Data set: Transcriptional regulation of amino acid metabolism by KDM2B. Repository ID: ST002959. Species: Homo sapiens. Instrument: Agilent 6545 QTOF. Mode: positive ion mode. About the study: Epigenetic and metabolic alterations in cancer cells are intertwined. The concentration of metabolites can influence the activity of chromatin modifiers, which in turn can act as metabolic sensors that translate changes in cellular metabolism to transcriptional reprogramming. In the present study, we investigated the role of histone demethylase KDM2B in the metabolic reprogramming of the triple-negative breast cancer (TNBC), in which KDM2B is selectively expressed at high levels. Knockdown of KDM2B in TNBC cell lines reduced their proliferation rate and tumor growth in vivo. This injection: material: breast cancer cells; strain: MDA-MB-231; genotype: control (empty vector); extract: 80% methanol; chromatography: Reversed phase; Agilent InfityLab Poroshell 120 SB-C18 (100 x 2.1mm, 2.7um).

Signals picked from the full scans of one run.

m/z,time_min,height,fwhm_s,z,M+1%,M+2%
241.2265,16.18,5.8e5,8,-,-,-
348.2524,16.18,3.7e5,3,-,-,-
286.3096,16.18,2.6e5,3,-,-,-
488.4299,16.18,1.7e5,16,-,-,-
389.3611,16.19,1.9e5,16,-,-,-
475.3443,16.19,1.7e5,8,-,-,-
267.2426,16.21,9.3e5,30,-,-,-
299.3045,16.22,1.4e6,4,-,-,-
268.2459,16.24,2.0e5,19,-,-,-
384.3458,16.25,6.3e5,18,-,-,-
519.1426,16.25,5.1e5,8,1,35,-
256.2264,16.25,3.4e5,13,-,-,-
273.2052,16.25,1.7e5,14,-,-,-
356.3150,16.25,1.7e5,4,-,-,-
181.1695,16.25,1.7e5,10,-,-,-
253.2151,16.26,1.2e6,4,1,23,-
120.9793,16.26,6.2e5,140,-,-,-
369.1249,16.26,3.7e5,4,-,-,-
163.1326,16.26,3.3e5,16,-,-,-
211.1800,16.26,2.7e5,9,-,-,-
247.2262,16.26,2.5e5,4,-,-,-
492.4048,16.26,2.3e5,15,-,-,-
400.4043,16.26,2.2e5,12,-,-,-
111.0108,16.26,2.1e5,6,-,-,-
951.8708,16.26,1.7e5,19,-,-,-
287.2209,16.27,1.1e6,5,-,-,-
111.1168,16.27,8.5e5,5,-,-,-
524.4396,16.27,4.4e5,7,-,-,-
237.0773,16.27,2.1e5,48,-,-,-
434.3337,16.27,1.9e5,26,-,-,-
354.3170,16.29,2.7e5,7,-,-,-
265.1943,16.29,2.0e5,15,-,-,-
334.3098,16.29,1.8e5,16,-,-,-
474.4513,16.30,4.3e5,53,-,-,-
269.2102,16.30,2.5e5,8,-,-,-
282.2781,16.30,1.7e5,17,-,-,-
328.2143,16.31,3.0e5,5,-,-,-
198.0138,16.31,2.0e5,25,-,-,-
317.3036,16.31,1.9e5,11,-,-,-
217.1066,16.31,1.8e5,7,-,-,-
133.1010,16.32,9.7e5,63,-,-,-
307.1896,16.32,4.8e5,10,-,-,-
308.2788,16.32,3.1e5,6,-,-,-
183.1011,16.32,2.4e5,40,-,-,-
516.4619,16.32,1.9e5,11,-,-,-
514.4670,16.33,3.3e5,23,-,-,-
592.4948,16.33,2.7e5,33,-,-,-
190.1798,16.33,2.5e5,15,-,-,-
511.4713,16.33,2.1e5,12,-,-,-
173.0284,16.34,5.4e5,136,-,-,-
474.4599,16.34,3.9e5,10,-,-,-
276.2161,16.34,1.8e5,5,-,-,-
290.1594,16.34,1.7e5,3,-,-,-
465.3750,16.35,2.8e5,22,-,-,-
448.4333,16.35,2.8e5,5,-,-,-
232.1901,16.35,2.5e5,27,-,-,-
312.9143,16.35,2.1e5,13,-,-,-
356.2789,16.35,1.7e5,4,-,-,-
316.3106,16.37,1.1e6,22,-,-,-
420.1533,16.37,1.8e5,36,-,-,-
194.1173,16.38,3.2e5,8,-,-,-
193.1584,16.38,3.1e5,14,-,-,-
276.8927,16.38,2.3e5,78,-,-,-
194.1533,16.39,3.2e5,5,-,-,-
173.1320,16.39,2.8e5,12,-,-,-
344.3151,16.39,2.7e5,18,-,-,-
237.2209,16.39,1.7e5,3,-,-,-
208.1692,16.39,1.7e5,10,-,-,-
403.2310,16.40,4.9e5,3,-,-,-
339.3353,16.41,9.0e5,21,-,-,-
340.3393,16.41,3.6e5,17,-,-,-
311.2572,16.41,3.4e5,6,-,-,-
268.2458,16.41,1.7e5,5,-,-,-
475.2959,16.42,1.1e6,13,1,31,-
297.2414,16.42,1.0e6,21,-,-,-
226.1792,16.42,9.1e5,10,-,-,-
780.7254,16.42,9.0e5,12,1,62,25
396.3309,16.42,8.3e5,5,-,-,-
425.3803,16.42,7.0e5,26,-,-,-
258.2418,16.42,6.2e5,5,-,-,-
353.3237,16.42,5.9e5,38,-,-,-
209.1528,16.42,5.4e5,13,-,-,-
453.3929,16.42,5.2e5,85,-,-,-
198.1849,16.42,4.0e5,12,-,-,-
314.2682,16.42,3.8e5,6,-,-,-
525.4875,16.42,3.5e5,12,-,-,-
160.9529,16.42,3.2e5,34,-,-,-
432.3871,16.42,3.2e5,9,-,-,-
269.2259,16.42,2.9e5,6,-,-,-
678.6933,16.42,2.2e5,9,-,-,-
242.2109,16.43,8.9e5,14,-,-,-
243.1947,16.43,8.4e5,11,-,-,-
518.4567,16.43,6.2e5,70,1,36,-
330.2623,16.43,4.1e5,5,-,-,-
259.1898,16.43,3.4e5,7,-,-,-
448.3487,16.43,2.7e5,30,-,-,-
200.2004,16.43,2.7e5,44,-,-,-
253.2154,16.45,1.0e6,5,1,20,-
492.3226,16.45,6.2e5,13,1,36,-
235.2048,16.45,5.9e5,3,-,-,-
